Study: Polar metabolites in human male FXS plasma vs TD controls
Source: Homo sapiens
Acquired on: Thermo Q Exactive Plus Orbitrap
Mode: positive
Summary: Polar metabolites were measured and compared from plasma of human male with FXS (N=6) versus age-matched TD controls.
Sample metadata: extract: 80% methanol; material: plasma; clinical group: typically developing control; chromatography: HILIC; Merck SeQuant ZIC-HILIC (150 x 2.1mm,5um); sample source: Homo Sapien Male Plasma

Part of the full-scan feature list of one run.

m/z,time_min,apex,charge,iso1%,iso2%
172.169,13.75,3.5e4,-,-,-
378.900,13.75,3.4e4,-,-,-
114.078,13.78,5.9e4,-,-,-
101.060,13.78,5.8e4,-,-,-
270.109,13.78,4.6e4,-,-,-
192.138,13.78,4.4e4,-,-,-
272.185,13.78,3.8e4,-,-,-
105.106,13.80,8.1e4,-,-,-
136.097,13.80,5.4e4,-,-,-
915.839,13.82,6.3e4,-,-,-
140.070,13.82,5.8e4,-,-,-
136.076,13.82,5.0e4,-,-,-
915.572,13.85,9.7e4,-,-,-
959.381,13.85,9.6e4,-,-,-
168.065,13.85,5.5e4,-,-,-
143.118,13.85,4.4e4,-,-,-
908.834,13.87,1.3e5,-,-,-
119.086,13.87,9.4e4,-,-,-
118.082,13.87,6.6e4,-,-,-
475.956,13.87,4.2e4,-,-,-
169.133,13.87,4.0e4,-,-,-
180.102,13.90,4.6e4,-,-,-
172.133,13.90,4.5e4,-,-,-
229.118,13.90,4.4e4,-,-,-
215.157,13.90,4.1e4,-,-,-
83.050,13.90,3.6e4,-,-,-
126.103,13.92,3.2e5,-,-,-
118.091,13.92,6.9e4,-,-,-
966.328,13.92,6.1e4,-,-,-
211.108,13.92,5.5e4,-,-,-
180.044,13.92,3.7e4,-,-,-
870.098,13.94,5.5e4,-,-,-
487.890,13.94,3.9e4,-,-,-
908.992,13.97,1.2e5,-,-,-
156.138,13.97,5.2e4,-,-,-
128.107,13.97,4.5e4,-,-,-
310.114,13.99,6.2e4,-,-,-
127.087,14.02,5.6e5,1,9,-
915.733,14.02,1.3e5,-,-,-
952.377,14.02,6.8e4,-,-,-
87.056,14.02,4.0e4,-,-,-
194.093,14.02,3.8e4,-,-,-
965.711,14.04,5.6e4,-,-,-
137.984,14.04,5.5e4,-,-,-
103.123,14.04,4.9e4,-,-,-
123.051,14.04,4.4e4,-,-,-
965.490,14.07,5.2e4,-,-,-
902.254,14.07,5.0e4,-,-,-
915.680,14.09,1.2e5,-,-,-
141.121,14.09,5.6e4,-,-,-
132.089,14.09,4.0e4,-,-,-
237.163,14.11,5.0e4,-,-,-
133.079,14.11,4.9e4,-,-,-
206.025,14.11,4.7e4,-,-,-
168.138,14.11,4.7e4,-,-,-
115.095,14.11,3.9e4,-,-,-
966.385,14.14,1.3e5,-,-,-
165.113,14.14,5.0e4,-,-,-
120.066,14.16,4.7e4,-,-,-
152.057,14.16,4.6e4,-,-,-
178.134,14.16,4.5e4,-,-,-
966.550,14.19,1.8e5,-,-,-
959.101,14.19,7.1e4,-,-,-
979.608,14.19,5.0e4,3,163,-
863.644,14.21,1.1e5,-,-,-
863.594,14.21,7.2e4,-,-,-
118.090,14.21,6.7e4,-,-,-
197.092,14.21,3.6e4,-,-,-
154.097,14.23,4.1e4,-,-,-
272.185,14.23,3.6e4,-,-,-
966.494,14.26,1.1e5,-,-,-
959.214,14.26,9.2e4,-,-,-
230.139,14.26,4.5e4,-,-,-
75.094,14.26,4.2e4,-,-,-
909.099,14.28,1.2e5,-,-,-
965.601,14.28,7.6e4,-,-,-
250.176,14.28,4.5e4,-,-,-
966.607,14.31,9.2e4,-,-,-
959.605,14.31,7.1e4,-,-,-
250.093,14.31,6.1e4,-,-,-
118.083,14.31,5.6e4,-,-,-
952.210,14.31,5.4e4,-,-,-
214.099,14.31,4.0e4,-,-,-
863.693,14.33,1.0e5,-,-,-
966.716,14.33,6.6e4,-,-,-
966.329,14.36,1.2e5,-,-,-
908.887,14.36,1.0e5,-,-,-
869.897,14.36,5.9e4,-,-,-
123.060,14.36,4.3e4,-,-,-
127.087,14.38,5.9e5,-,-,-
966.438,14.38,1.6e5,-,-,-
915.628,14.38,1.2e5,-,-,-
915.520,14.40,1.1e5,-,-,-
909.204,14.40,1.0e5,-,-,-
952.153,14.40,7.4e4,-,-,-
908.201,14.40,6.1e4,-,-,-
91.095,14.40,4.7e4,-,-,-
136.076,14.40,4.5e4,-,-,-
82.066,14.40,3.8e4,-,-,-
952.378,14.43,8.9e4,-,-,-
